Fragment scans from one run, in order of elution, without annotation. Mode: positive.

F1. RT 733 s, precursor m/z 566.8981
144.0839 7
158.9639 34
162.0106 8
196.0416 7
226.9507 58
227.9568 20
230.9311 6
277.1821 6
282.3155 6
284.3384 8
292.9554 6
294.9383 29
305.1923 6
362.9263 100
363.9279 23
364.0102 6
364.9360 10
388.8550 7
391.9301 6
430.9149 53
431.9148 20
465.5233 6
478.5209 8
492.5584 7
498.9350 7
503.5110 7
506.5076 7
522.5577 10
532.8657 7
537.3776 6
564.3062 7
564.6125 6
565.0278 8
565.2921 8
565.3324 6
565.3727 6

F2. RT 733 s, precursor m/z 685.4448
153.0485 8
158.9348 8
158.9628 20
162.1119 8
165.0238 8
177.0497 10
202.0928 12
226.9487 22
231.1066 9
237.1698 11
242.9267 9
250.1545 10
309.1548 11
312.2877 9
332.1777 9
362.9186 15
371.2376 9
397.2316 9
397.2633 8
431.9242 9
440.3574 9
450.3449 11
465.2228 9
493.2300 9
539.6036 10
546.3885 8
551.3262 11
556.8521 9
569.4835 9
573.1560 10
575.1255 10
651.4290 10
682.4376 8
683.4363 100
683.6262 12
683.6665 12

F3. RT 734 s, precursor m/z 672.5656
95.0898 8
158.9641 8
163.1525 9
165.0912 100
166.0937 25
179.1746 8
185.1078 10
193.1985 8
203.1086 11
203.1495 8
206.1246 8
221.0879 8
226.9542 12
245.1434 8
265.9707 14
329.2099 8
345.2091 11
346.2212 13
362.9212 14
391.2842 8
401.2600 8
401.9566 8
405.0162 8
427.3562 9
429.3731 13
430.9167 20
469.9084 13
489.0003 8
606.8718 8
609.4860 59
610.4903 19
611.4960 12
669.4598 18
669.9691 19
670.4398 11
670.5004 8

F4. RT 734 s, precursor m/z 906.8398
150.0451 10
226.9511 100
226.9852 11
265.9606 12
277.1337 10
281.0452 8
282.0576 9
311.1597 11
356.0610 10
362.2959 9
362.9237 28
403.2598 10
427.1476 9
429.0862 18
430.9163 16
447.3049 10
484.3682 9
498.8960 15
502.9351 10
531.2635 9
566.2669 11
566.8880 15
567.8919 15
607.2494 9
608.2601 9
634.8709 16
635.8724 16
654.0222 10
697.1176 10
702.8561 19
770.8538 29
804.8414 9
864.6449 9
903.5616 21
903.6566 10
904.5612 11

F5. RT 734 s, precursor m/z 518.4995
158.9649 28
165.0903 25
196.1475 26
199.9848 26
226.9486 100
261.1066 24
262.2547 25
263.1850 24
263.2431 25
265.9658 22
270.2740 37
270.3162 26
281.2626 23
305.1530 30
308.2212 25
321.1565 28
348.3000 28
349.1957 21
352.8424 24
382.1029 25
403.9315 25
417.2596 22
430.8948 25
448.9016 22
454.1626 29
479.3354 24
485.3060 44
486.3018 25
501.4829 25
504.2705 26
515.3519 39
515.5055 22
516.3658 17
516.4232 22
516.4731 40
516.5378 33

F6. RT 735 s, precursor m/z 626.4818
95.0731 9
122.0951 7
137.1456 9
139.0681 6
158.9639 10
184.0743 7
226.9496 10
230.1206 6
257.0758 7
287.1333 7
291.8945 6
311.2910 10
312.2833 6
332.3763 8
336.9163 7
340.3186 8
340.3590 11
352.8993 9
357.1478 6
391.1571 6
408.7164 8
422.8826 6
449.2883 6
490.8843 6
490.9417 6
493.1136 9
530.5227 7
556.8950 8
558.4813 100
559.4869 70
559.9708 6
560.4866 12
623.3014 7
623.3747 10
624.4978 6
624.6506 17

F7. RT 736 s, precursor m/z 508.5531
135.0096 29
158.1548 22
158.9653 28
200.9760 18
202.0071 21
215.0930 21
226.9484 36
228.9957 19
233.9372 24
243.1212 24
256.2604 100
271.3258 22
277.3335 19
284.2939 76
299.3057 25
327.1968 21
343.2102 25
353.3684 21
371.1518 39
372.1532 19
378.2790 19
437.2997 20
438.2330 23
439.1496 20
440.8027 22
441.3029 24
464.4101 24
497.8313 24
506.1878 21
506.4296 20
506.5335 22
506.5632 36
506.7028 20
506.7880 24

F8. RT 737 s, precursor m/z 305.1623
191.0268 42
218.1436 61
235.1228 43
258.0626 42
260.0743 45
303.1106 80
303.1468 100
303.3339 61

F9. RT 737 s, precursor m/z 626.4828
122.0954 15
123.0976 5
158.9612 6
216.9219 7
226.9546 11
229.1553 6
254.2752 7
254.9071 6
269.2401 7
276.9392 7
285.8159 6
303.1433 6
311.2955 10
312.3006 6
340.3589 6
343.2360 6
352.4001 6
378.3719 7
420.8718 10
425.8719 7
430.9180 6
447.0171 7
488.8532 6
494.9756 6
505.4268 8
510.2078 7
511.5483 7
522.5724 7
558.4835 100
559.4904 26
566.9054 6
604.7828 6
623.3804 23
623.6890 10
624.3792 11
624.6241 17

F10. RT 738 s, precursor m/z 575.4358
129.9927 34
158.9683 35
178.0887 26
179.1127 25
199.0845 36
206.1161 100
226.9464 32
239.9664 26
242.9321 36
270.9738 37
286.0719 31
311.9245 26
351.1834 32
371.1576 26
463.2963 21
466.3338 30
479.7174 38
507.1451 29
512.3231 41
531.5354 63
537.9158 29
543.3439 29
571.4973 27
572.5264 42
573.3510 28
573.4103 41
573.5255 21
573.5627 18
573.6260 26
573.8404 89

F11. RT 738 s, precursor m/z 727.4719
130.0472 10
165.0923 12
185.0720 12
186.9911 9
226.9511 48
227.9580 9
268.1832 8
272.6998 10
274.9293 11
310.1625 10
321.1840 11
325.9095 9
357.1687 11
357.9477 10
362.9315 8
420.8802 8
447.1772 10
455.3240 10
456.9222 9
524.8241 8
531.5417 8
549.2283 9
558.2476 9
559.4622 8
592.8141 9
601.5229 8
622.5959 8
646.6000 10
685.4329 81
686.4377 26
687.4515 10
710.8342 10
724.5045 10
724.6277 14
725.6781 9
727.4620 100

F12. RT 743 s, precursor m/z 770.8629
158.9636 8
182.0795 8
226.9524 100
261.1003 7
263.1303 14
264.1320 9
279.1872 7
301.7221 8
309.9884 8
336.9248 7
362.8532 7
362.9244 31
363.9231 7
365.0630 9
371.2186 7
401.9388 8
411.2485 7
430.9114 40
430.9777 6
432.9467 11
469.9225 6
494.5749 7
498.9019 36
499.9316 15
515.2573 7
566.8838 30
567.8903 7
574.1526 7
605.9165 8
634.8737 29
643.6049 9
702.8621 11
703.3853 8
707.3867 7
718.3330 7
767.5212 7

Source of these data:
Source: Cyanobacteria
Acquired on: maXis
Preparation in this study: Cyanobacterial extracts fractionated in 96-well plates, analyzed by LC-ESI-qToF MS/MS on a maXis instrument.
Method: LC-ESI-qToF MS/MS, maXis
Title: Cyanobacteria
